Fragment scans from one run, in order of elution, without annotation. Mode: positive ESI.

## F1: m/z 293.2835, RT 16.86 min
57.064 (304), 59.016 (173), 69.010 (225), 71.059 (236), 81.098 (270), 83.083 (186), 97.098 (182), 100.974 (674), 109.035 (138), 123.049 (999), 135.141 (178), 137.055 (139), 148.972 (853), 275.217 (165)

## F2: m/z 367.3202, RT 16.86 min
56.942 (128), 59.002 (89), 68.978 (97), 81.050 (101), 83.006 (112), 95.126 (136), 109.118 (126), 123.056 (104), 135.034 (76), 197.074 (999), 243.936 (123), 255.035 (223), 311.240 (886), 349.255 (145)

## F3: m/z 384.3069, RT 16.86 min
54.969 (494), 56.963 (553), 67.031 (456), 69.061 (998), 69.983 (470), 71.026 (469), 81.047 (711), 82.070 (474), 83.053 (796), 95.041 (999), 96.107 (598), 109.051 (658), 110.136 (440), 123.077 (663)

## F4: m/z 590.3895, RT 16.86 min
70.947 (54), 88.102 (999), 89.045 (425), 90.054 (338), 133.110 (121), 165.048 (47), 176.963 (35), 231.023 (153), 291.198 (73), 313.290 (40), 381.379 (95), 427.330 (66), 441.335 (62), 453.500 (44)

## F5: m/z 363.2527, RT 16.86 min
56.953 (479), 81.107 (171), 102.043 (281), 123.108 (397), 142.970 (140), 148.983 (851), 184.049 (95), 202.072 (274), 251.056 (602), 307.205 (999), 313.152 (164), 341.342 (97), 345.218 (132), 363.258 (690)

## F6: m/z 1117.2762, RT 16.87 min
425.866 (134), 426.829 (500), 441.769 (262), 468.818 (461), 483.689 (171), 510.914 (481), 524.834 (141), 525.893 (754), 552.934 (999), 584.932 (120), 592.708 (160), 633.757 (136), 634.857 (984), 657.605 (123)

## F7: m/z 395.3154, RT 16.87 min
56.972 (91), 69.029 (68), 81.068 (66), 82.988 (94), 95.077 (100), 97.063 (70), 109.079 (63), 125.054 (61), 165.032 (65), 227.066 (48), 283.169 (301), 339.218 (999), 362.258 (52), 377.322 (107)

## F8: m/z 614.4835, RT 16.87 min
81.015 (109), 87.067 (129), 89.058 (972), 104.055 (103), 114.047 (958), 133.063 (999), 177.117 (253), 221.097 (98), 271.200 (96), 415.323 (224), 487.234 (180), 546.074 (99), 546.465 (249), 554.339 (99)

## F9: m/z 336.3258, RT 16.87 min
56.952 (355), 69.059 (485), 71.028 (254), 81.052 (763), 83.069 (403), 95.053 (690), 109.052 (444), 121.055 (332), 123.126 (455), 137.080 (227), 149.013 (373), 151.057 (235), 301.248 (485), 319.226 (999)

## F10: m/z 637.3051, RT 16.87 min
184.055 (142), 323.142 (37), 336.852 (33), 393.006 (65), 394.272 (38), 469.016 (43), 469.936 (34), 470.253 (36), 525.073 (107), 526.159 (286), 526.681 (38), 581.210 (127), 582.302 (999), 585.494 (35)

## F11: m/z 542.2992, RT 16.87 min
88.978 (622), 90.002 (134), 104.103 (821), 133.056 (625), 134.109 (270), 135.047 (166), 146.852 (127), 177.048 (121), 184.002 (273), 327.040 (92), 328.069 (305), 329.193 (302), 337.258 (95), 483.308 (999)

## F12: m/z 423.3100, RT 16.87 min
56.993 (488), 66.978 (418), 69.030 (475), 81.105 (772), 83.093 (609), 95.119 (852), 97.034 (545), 109.142 (901), 123.110 (595), 287.226 (438), 307.319 (761), 363.213 (779), 367.197 (491), 405.378 (999)

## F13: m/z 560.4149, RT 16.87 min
59.947 (999), 60.930 (216), 61.950 (686), 104.104 (392), 158.998 (308), 162.899 (246), 184.025 (234), 202.053 (166), 299.241 (177), 313.283 (267), 382.216 (231), 394.229 (192), 503.269 (626), 544.516 (311)

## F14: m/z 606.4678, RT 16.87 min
104.104 (61), 106.108 (65), 146.938 (51), 173.059 (112), 184.018 (999), 267.902 (91), 268.212 (55), 284.096 (44), 321.948 (183), 487.283 (128), 487.655 (38), 546.441 (171), 550.330 (37), 606.475 (659)

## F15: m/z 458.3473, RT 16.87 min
72.981 (118), 149.043 (299), 159.038 (139), 167.111 (202), 221.086 (207), 224.988 (411), 239.093 (247), 299.043 (304), 308.290 (333), 309.249 (999), 313.222 (189), 347.200 (305), 381.289 (377), 403.218 (600)

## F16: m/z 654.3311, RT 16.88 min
393.072 (23), 469.057 (22), 525.197 (183), 525.567 (23), 581.302 (999), 637.407 (605)

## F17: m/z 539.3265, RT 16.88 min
104.100 (86), 109.129 (81), 123.079 (108), 158.923 (113), 184.029 (57), 286.277 (999), 299.989 (134), 301.934 (114), 339.286 (147), 418.014 (106), 479.426 (171), 503.346 (61), 521.349 (53), 522.318 (460)

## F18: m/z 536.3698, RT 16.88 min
73.033 (39), 104.081 (850), 149.036 (117), 167.001 (87), 184.057 (999), 221.079 (32), 281.064 (101), 299.012 (557), 345.037 (69), 353.151 (34), 358.961 (88), 415.079 (208), 503.189 (47), 518.459 (218)

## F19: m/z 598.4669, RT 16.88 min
81.038 (24), 87.097 (43), 102.111 (43), 104.011 (25), 123.130 (100), 158.988 (182), 184.118 (45), 282.122 (30), 283.345 (104), 300.192 (49), 340.381 (999), 509.306 (37), 527.422 (50), 545.292 (25)

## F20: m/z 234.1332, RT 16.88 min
45.003 (210), 55.081 (207), 70.883 (83), 83.064 (152), 88.963 (79), 99.020 (93), 100.981 (211), 111.023 (734), 122.070 (91), 129.082 (152), 155.042 (808), 173.005 (983), 198.937 (110), 217.108 (999)

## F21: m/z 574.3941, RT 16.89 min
74.064 (999), 75.034 (202), 76.110 (217), 102.131 (410), 104.102 (174), 109.037 (316), 159.043 (167), 173.078 (167), 184.056 (197), 229.185 (293), 362.380 (242), 383.108 (235), 413.299 (217), 476.319 (198)

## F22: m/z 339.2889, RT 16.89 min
56.907 (86), 58.017 (100), 84.053 (75), 95.103 (43), 102.104 (259), 121.113 (49), 123.119 (114), 140.099 (48), 164.062 (47), 175.023 (50), 177.032 (46), 258.164 (127), 283.274 (823), 284.176 (999)

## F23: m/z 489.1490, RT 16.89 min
105.027 (503), 123.060 (312), 146.992 (290), 149.024 (111), 343.304 (236), 348.309 (228), 359.219 (466), 361.143 (195), 411.111 (328), 415.284 (999), 418.908 (123), 429.349 (164), 433.209 (358), 471.353 (638)

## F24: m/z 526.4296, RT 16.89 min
86.024 (39), 89.124 (27), 102.079 (27), 184.060 (999), 185.014 (601), 186.053 (685), 187.064 (160), 467.362 (23), 509.373 (59)

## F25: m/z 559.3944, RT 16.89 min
60.092 (230), 62.012 (173), 70.971 (101), 88.090 (210), 95.073 (104), 104.049 (165), 162.878 (502), 186.997 (86), 294.080 (74), 394.028 (90), 397.293 (76), 502.397 (83), 503.282 (999), 544.287 (125)

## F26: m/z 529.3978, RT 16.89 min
184.103 (999), 258.102 (24), 346.350 (36), 511.434 (189)

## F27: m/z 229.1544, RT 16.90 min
54.957 (85), 56.963 (53), 68.950 (227), 83.087 (37), 88.056 (84), 95.061 (38), 97.083 (38), 100.021 (999), 108.036 (94), 109.128 (51), 114.061 (131), 115.102 (95), 150.955 (44), 172.974 (45)

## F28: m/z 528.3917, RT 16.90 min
86.079 (57), 102.134 (116), 104.099 (675), 184.059 (999), 185.030 (82), 186.083 (128), 187.040 (62), 258.158 (21), 469.296 (38), 510.411 (183)

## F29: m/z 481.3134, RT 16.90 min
56.994 (46), 71.032 (41), 86.086 (57), 102.095 (50), 104.028 (999), 133.055 (271), 142.085 (37), 177.017 (73), 184.071 (215), 198.969 (36), 283.171 (298), 421.281 (43), 422.359 (419), 429.389 (39)

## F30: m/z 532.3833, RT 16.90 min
86.099 (34), 88.054 (22), 104.124 (999), 124.860 (21), 184.054 (101), 239.014 (36)

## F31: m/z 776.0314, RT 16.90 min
254.155 (344), 255.202 (442), 281.225 (335), 384.728 (258), 469.775 (380), 484.795 (377), 510.921 (217), 511.867 (999), 515.737 (379), 543.982 (333), 579.887 (549), 606.930 (302), 716.805 (234), 717.141 (352)

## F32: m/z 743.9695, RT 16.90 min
384.769 (201), 399.752 (183), 412.840 (429), 427.797 (329), 454.682 (288), 469.813 (469), 496.848 (594), 511.886 (950), 525.830 (173), 538.924 (999), 578.937 (261), 620.609 (214), 621.084 (577), 743.977 (627)

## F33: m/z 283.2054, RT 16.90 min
54.983 (124), 57.033 (84), 69.025 (65), 71.045 (48), 81.113 (38), 83.104 (60), 88.118 (371), 95.094 (42), 109.062 (29), 111.146 (30), 121.105 (54), 135.076 (33), 142.118 (999), 149.104 (32)

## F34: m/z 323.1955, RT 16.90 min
56.984 (780), 68.997 (539), 81.078 (999), 83.043 (622), 95.111 (987), 97.115 (434), 98.983 (845), 109.097 (563), 123.099 (890), 135.007 (423), 137.076 (503), 149.014 (362), 267.214 (436), 305.256 (708)

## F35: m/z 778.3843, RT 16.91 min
81.041 (190), 83.106 (124), 88.079 (146), 97.099 (132), 109.034 (279), 123.048 (175), 142.044 (999), 184.000 (356), 238.251 (181), 255.232 (138), 264.194 (153), 525.249 (126), 533.968 (131), 581.322 (202)

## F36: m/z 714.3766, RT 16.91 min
119.081 (999), 133.050 (101), 184.048 (593), 262.942 (91), 270.293 (104), 279.134 (105), 301.124 (270), 340.346 (77), 363.082 (97), 487.141 (95), 531.379 (214), 637.563 (73), 641.293 (150), 655.446 (155)

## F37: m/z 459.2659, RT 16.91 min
117.100 (149), 147.051 (236), 149.005 (350), 166.973 (340), 221.066 (301), 225.025 (497), 239.095 (467), 299.006 (397), 308.342 (287), 309.344 (999), 313.274 (280), 381.268 (667), 403.192 (351), 441.387 (146)

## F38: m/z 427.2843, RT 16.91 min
56.974 (90), 71.047 (145), 81.097 (36), 111.144 (24), 121.123 (124), 139.162 (292), 149.062 (30), 157.100 (25), 167.100 (22), 185.105 (295), 203.132 (999), 203.807 (26), 371.281 (161)

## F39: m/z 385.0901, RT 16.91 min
72.987 (196), 99.079 (200), 102.070 (150), 123.113 (79), 148.987 (190), 167.028 (172), 221.068 (408), 225.024 (999), 226.939 (128), 239.011 (401), 295.081 (160), 299.058 (237), 334.905 (132), 356.744 (523)

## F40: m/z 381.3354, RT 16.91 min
99.133 (131), 117.142 (125), 121.098 (796), 123.156 (407), 125.160 (141), 135.127 (760), 137.148 (168), 149.105 (432), 151.131 (184), 163.126 (201), 165.155 (166), 177.205 (112), 247.236 (431), 265.194 (999)

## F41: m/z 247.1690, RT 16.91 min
54.967 (159), 56.986 (560), 66.979 (269), 68.994 (269), 79.062 (275), 81.064 (492), 109.116 (445), 121.045 (999), 123.091 (224), 135.146 (752), 149.075 (571), 163.108 (330), 177.050 (420), 191.098 (238)

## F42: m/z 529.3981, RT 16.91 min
104.103 (811), 105.109 (202), 184.067 (999), 185.042 (247), 347.378 (37), 471.355 (214), 512.414 (258)

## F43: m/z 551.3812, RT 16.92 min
86.049 (80), 104.106 (626), 146.901 (58), 221.085 (97), 222.007 (74), 225.023 (74), 226.076 (56), 239.050 (130), 240.019 (124), 295.144 (50), 300.053 (45), 346.347 (56), 370.127 (59), 492.366 (999)

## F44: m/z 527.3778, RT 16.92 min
102.053 (21), 184.043 (999), 185.045 (603), 186.052 (675), 187.080 (170), 509.410 (50)

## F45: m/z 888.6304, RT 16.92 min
86.123 (84), 104.069 (28), 146.906 (225), 184.077 (135), 341.292 (159), 487.353 (673), 545.931 (26), 546.417 (999), 888.634 (131)

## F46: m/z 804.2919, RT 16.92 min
81.085 (139), 85.101 (41), 95.112 (212), 98.055 (56), 109.069 (113), 168.049 (55), 184.084 (117), 206.066 (39), 264.253 (39), 280.228 (383), 282.252 (354), 290.247 (299), 308.233 (999), 326.304 (71)

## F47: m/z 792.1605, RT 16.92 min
68.994 (75), 80.998 (32), 98.088 (88), 107.073 (49), 112.068 (234), 126.037 (136), 140.129 (50), 150.049 (35), 150.938 (106), 168.109 (999), 178.116 (29), 184.115 (32), 196.091 (412), 214.112 (798)

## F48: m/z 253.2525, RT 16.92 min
56.998 (867), 66.967 (314), 69.002 (528), 71.056 (999), 81.031 (603), 83.036 (275), 85.043 (252), 97.120 (264), 98.957 (288), 109.132 (383), 123.072 (288), 141.030 (225), 178.990 (132), 197.159 (343)

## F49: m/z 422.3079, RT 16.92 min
57.030 (88), 71.078 (56), 85.011 (66), 89.001 (42), 109.132 (60), 113.006 (73), 116.946 (70), 127.050 (472), 137.080 (233), 149.016 (54), 195.103 (42), 286.296 (999), 404.250 (45), 422.304 (311)

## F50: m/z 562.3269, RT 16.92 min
60.014 (48), 61.959 (35), 86.092 (341), 104.027 (71), 162.905 (471), 184.150 (36), 285.274 (48), 341.421 (100), 393.221 (33), 394.171 (38), 447.103 (32), 455.321 (43), 503.291 (999), 544.411 (52)

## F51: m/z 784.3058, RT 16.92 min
81.051 (96), 85.067 (44), 95.095 (198), 109.087 (115), 111.023 (42), 123.123 (48), 137.100 (53), 155.113 (41), 169.125 (80), 184.062 (330), 267.236 (162), 292.196 (49), 306.220 (94), 310.262 (999)

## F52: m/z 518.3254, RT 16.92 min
158.986 (920), 381.164 (999), 441.342 (95), 459.252 (73)

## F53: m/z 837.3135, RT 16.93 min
80.963 (397), 82.957 (355), 86.012 (229), 109.144 (287), 181.990 (441), 183.932 (999), 186.087 (286), 196.148 (233), 228.133 (270), 262.270 (251), 280.176 (770), 341.171 (294), 487.308 (291), 489.850 (278)

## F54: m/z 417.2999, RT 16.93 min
57.032 (204), 69.028 (370), 71.089 (211), 81.065 (86), 83.064 (253), 85.117 (143), 119.043 (676), 120.062 (535), 121.141 (203), 123.070 (76), 135.036 (73), 149.003 (999), 361.206 (125), 399.376 (154)

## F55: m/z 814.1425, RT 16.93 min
104.108 (482), 147.020 (251), 149.104 (305), 184.138 (999), 257.124 (275), 275.161 (403), 318.218 (753), 357.899 (259), 465.202 (315), 546.397 (318), 547.413 (539), 674.228 (292), 684.116 (491), 726.120 (843)

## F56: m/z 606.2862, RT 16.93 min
86.084 (203), 102.115 (129), 104.116 (241), 147.002 (113), 184.053 (803), 262.943 (240), 267.966 (810), 283.871 (130), 284.182 (112), 294.070 (227), 321.969 (999), 487.272 (310), 546.366 (360), 548.215 (91)

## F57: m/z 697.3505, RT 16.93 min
86.040 (182), 119.029 (663), 121.079 (160), 183.991 (212), 257.102 (112), 270.204 (134), 271.306 (237), 488.676 (111), 513.279 (390), 514.393 (999), 554.954 (189), 637.374 (190), 638.309 (414), 638.835 (130)

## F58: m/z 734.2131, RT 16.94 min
95.108 (58), 98.111 (66), 112.096 (87), 121.126 (49), 126.115 (136), 140.126 (200), 154.137 (174), 168.124 (41), 193.186 (56), 210.221 (999), 212.227 (436), 220.183 (173), 238.156 (175), 256.140 (821)

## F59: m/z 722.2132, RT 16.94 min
69.018 (213), 73.948 (228), 81.027 (139), 95.005 (192), 97.126 (349), 109.049 (227), 112.093 (165), 126.036 (283), 140.105 (245), 154.046 (163), 184.106 (857), 196.209 (169), 490.012 (999), 663.424 (120)

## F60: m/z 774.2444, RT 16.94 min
168.044 (84), 182.129 (76), 184.046 (128), 234.221 (86), 235.215 (74), 252.178 (931), 260.209 (250), 278.209 (999), 296.263 (332), 382.927 (84), 424.819 (110), 466.856 (100), 508.926 (102), 512.818 (65)

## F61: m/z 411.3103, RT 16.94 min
57.020 (306), 67.084 (999), 68.967 (293), 71.015 (255), 81.017 (441), 85.018 (619), 95.089 (645), 109.096 (319), 111.134 (121), 113.087 (449), 123.109 (170), 299.291 (109), 327.080 (107), 375.376 (137)

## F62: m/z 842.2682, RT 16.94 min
184.041 (569), 206.959 (639), 302.176 (282), 321.142 (672), 465.186 (403), 535.971 (263), 546.343 (356), 626.315 (314), 668.288 (337), 670.045 (999), 682.294 (456), 698.090 (686), 719.196 (263), 824.234 (746)

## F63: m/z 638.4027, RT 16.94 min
86.016 (38), 184.102 (999), 393.095 (23), 394.018 (24), 525.146 (29), 526.244 (117), 581.295 (31), 582.337 (314), 638.407 (266)

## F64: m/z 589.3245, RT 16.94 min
70.997 (37), 85.000 (25), 89.040 (92), 286.253 (999), 287.047 (29), 347.900 (21), 426.369 (25), 466.288 (21), 571.321 (23), 572.364 (430)

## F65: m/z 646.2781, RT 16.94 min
102.121 (71), 104.101 (181), 123.124 (46), 184.110 (225), 202.070 (46), 206.192 (30), 283.086 (29), 305.936 (999), 340.243 (106), 341.267 (93), 476.218 (26), 485.275 (35), 495.791 (40), 628.323 (24)

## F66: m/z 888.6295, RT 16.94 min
88.098 (956), 104.006 (376), 140.028 (194), 146.882 (246), 183.953 (506), 342.372 (240), 459.098 (171), 465.289 (293), 487.176 (846), 488.374 (392), 546.317 (660), 547.490 (999), 580.415 (185), 701.237 (181)

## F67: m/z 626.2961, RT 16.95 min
166.985 (364), 221.061 (658), 223.057 (413), 225.030 (999), 226.943 (427), 239.104 (867), 241.051 (429), 281.931 (663), 295.105 (360), 297.080 (432), 299.128 (402), 314.078 (418), 524.316 (686), 580.287 (759)

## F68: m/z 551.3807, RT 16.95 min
104.132 (546), 105.091 (164), 221.136 (421), 222.089 (165), 223.095 (270), 224.960 (279), 226.998 (210), 239.136 (607), 240.066 (221), 241.069 (448), 297.087 (163), 299.102 (158), 301.029 (244), 493.328 (999)

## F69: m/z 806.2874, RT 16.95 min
95.087 (73), 97.001 (78), 104.044 (31), 111.010 (42), 124.958 (45), 184.129 (999), 283.154 (41), 292.240 (80), 308.345 (38), 489.934 (111), 534.208 (49), 623.552 (36), 770.460 (40), 788.363 (393)

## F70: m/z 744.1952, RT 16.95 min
183.998 (999), 266.268 (281), 285.087 (127), 356.787 (122), 412.774 (440), 427.733 (219), 454.710 (367), 469.987 (367), 496.843 (468), 511.951 (508), 538.926 (778), 579.279 (143), 620.855 (654), 708.640 (147)

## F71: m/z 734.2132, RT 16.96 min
126.125 (208), 140.054 (210), 141.090 (120), 154.092 (175), 210.197 (877), 211.178 (999), 212.101 (369), 213.152 (442), 220.209 (132), 221.183 (169), 238.209 (130), 239.204 (177), 256.164 (608), 257.161 (677)

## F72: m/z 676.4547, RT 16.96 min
86.081 (25), 184.126 (999), 185.073 (175)

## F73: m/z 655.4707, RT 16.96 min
184.064 (999), 526.245 (45), 581.210 (23), 582.239 (200), 638.270 (141)

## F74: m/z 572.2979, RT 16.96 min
61.949 (48), 71.072 (59), 122.983 (38), 161.027 (44), 184.165 (119), 286.283 (465), 287.300 (999), 426.216 (37), 513.377 (74), 514.526 (39), 537.295 (39), 538.328 (42), 548.726 (43), 555.398 (134)

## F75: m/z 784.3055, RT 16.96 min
81.062 (72), 95.020 (158), 107.086 (73), 109.119 (122), 124.025 (69), 155.925 (66), 166.076 (99), 184.100 (923), 184.967 (115), 267.334 (125), 306.146 (155), 307.217 (285), 310.313 (525), 311.212 (999)

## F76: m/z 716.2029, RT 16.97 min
95.058 (74), 98.048 (102), 121.078 (76), 126.040 (184), 140.118 (293), 154.004 (213), 168.090 (92), 184.116 (219), 193.162 (78), 210.162 (999), 212.163 (204), 220.201 (200), 256.155 (383), 384.833 (88)

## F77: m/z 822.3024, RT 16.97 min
81.020 (389), 95.093 (657), 97.071 (218), 109.030 (610), 121.015 (188), 123.129 (348), 182.099 (181), 183.982 (999), 203.144 (175), 282.314 (389), 308.321 (770), 309.245 (426), 490.257 (223), 546.510 (229)

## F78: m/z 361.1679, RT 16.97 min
121.160 (151), 122.061 (174), 123.005 (244), 177.110 (255), 178.014 (538), 179.078 (639), 180.157 (304), 213.043 (239), 214.944 (153), 228.977 (999), 230.990 (178), 279.085 (226), 295.098 (178), 361.173 (721)

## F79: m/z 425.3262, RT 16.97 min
57.025 (214), 67.084 (121), 69.031 (118), 71.068 (246), 85.029 (169), 95.040 (999), 109.085 (155), 123.067 (131), 159.087 (112), 164.966 (151), 299.283 (714), 369.134 (223), 383.257 (119), 407.275 (222)

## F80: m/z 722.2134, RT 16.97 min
102.079 (50), 123.101 (45), 184.135 (284), 202.010 (64), 283.277 (66), 302.184 (168), 324.231 (25), 340.355 (999), 366.351 (46), 422.449 (49), 424.337 (28), 583.420 (35), 623.572 (236)

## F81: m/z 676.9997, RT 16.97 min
184.062 (545), 385.815 (468), 400.719 (163), 401.067 (135), 401.798 (145), 426.851 (184), 427.779 (466), 442.701 (150), 469.816 (628), 484.766 (189), 511.950 (619), 526.911 (384), 554.025 (999), 586.043 (111)

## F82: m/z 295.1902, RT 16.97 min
57.036 (210), 71.079 (49), 72.999 (212), 81.032 (83), 83.000 (49), 85.036 (45), 91.029 (221), 95.057 (93), 123.016 (71), 221.098 (55), 225.020 (999), 227.016 (175), 239.129 (104), 277.177 (74)

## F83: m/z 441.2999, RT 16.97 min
57.001 (170), 69.056 (159), 81.009 (177), 83.104 (180), 95.070 (267), 97.114 (187), 99.030 (160), 109.128 (195), 123.146 (157), 158.996 (999), 247.243 (149), 265.223 (401), 340.367 (189), 381.283 (877)

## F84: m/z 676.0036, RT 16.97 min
184.046 (999), 198.028 (36), 355.730 (74), 383.873 (195), 398.864 (60), 399.676 (41), 425.991 (90), 440.726 (74), 467.832 (228), 482.806 (44), 509.940 (250), 524.896 (185), 551.988 (343), 583.928 (48)

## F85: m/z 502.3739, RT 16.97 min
88.086 (724), 97.108 (81), 119.086 (83), 121.095 (82), 133.126 (85), 159.059 (999), 159.977 (284), 165.060 (81), 266.141 (87), 291.253 (87), 308.276 (448), 359.191 (116), 381.393 (144), 382.325 (779)

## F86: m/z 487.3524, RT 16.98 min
62.052 (84), 81.017 (27), 83.022 (23), 109.080 (22), 146.962 (151), 155.015 (30), 272.338 (39), 315.386 (51), 341.395 (193), 346.364 (999), 431.264 (22), 469.351 (42)

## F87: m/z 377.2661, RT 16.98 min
56.929 (42), 71.074 (28), 85.067 (18), 89.032 (27), 95.016 (25), 133.086 (30), 149.064 (24), 265.082 (53), 303.092 (43), 321.214 (604), 335.177 (119), 359.208 (40), 362.093 (25), 377.262 (999)

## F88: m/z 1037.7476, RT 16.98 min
146.948 (30), 353.289 (294), 707.512 (999), 708.097 (61), 721.518 (587), 722.107 (31)

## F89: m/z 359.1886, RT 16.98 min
99.107 (38), 121.122 (350), 122.078 (188), 177.122 (946), 178.085 (999), 227.024 (24), 229.024 (38), 303.000 (42)

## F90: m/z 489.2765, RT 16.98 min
105.075 (82), 123.103 (54), 233.171 (288), 251.130 (64), 303.088 (342), 319.102 (69), 358.767 (48), 359.162 (999), 375.174 (91), 377.144 (125), 411.119 (52), 415.214 (125), 433.295 (494), 471.350 (40)

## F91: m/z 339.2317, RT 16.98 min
56.998 (116), 84.088 (92), 102.055 (202), 121.107 (92), 149.070 (317), 161.115 (220), 164.098 (643), 175.993 (75), 177.095 (860), 228.043 (83), 258.169 (78), 269.219 (105), 283.289 (638), 284.243 (999)

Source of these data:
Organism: Homo sapiens
Acquired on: Orbitrap Eclipse
Preparation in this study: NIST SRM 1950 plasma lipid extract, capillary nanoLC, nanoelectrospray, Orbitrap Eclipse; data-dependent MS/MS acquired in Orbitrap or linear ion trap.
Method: MS/MS in quadrupole linear ion trap
Material: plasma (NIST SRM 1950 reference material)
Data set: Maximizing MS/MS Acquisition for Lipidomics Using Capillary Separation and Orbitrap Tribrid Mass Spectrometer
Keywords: lipidomics, nanoLC, tribrid instrument
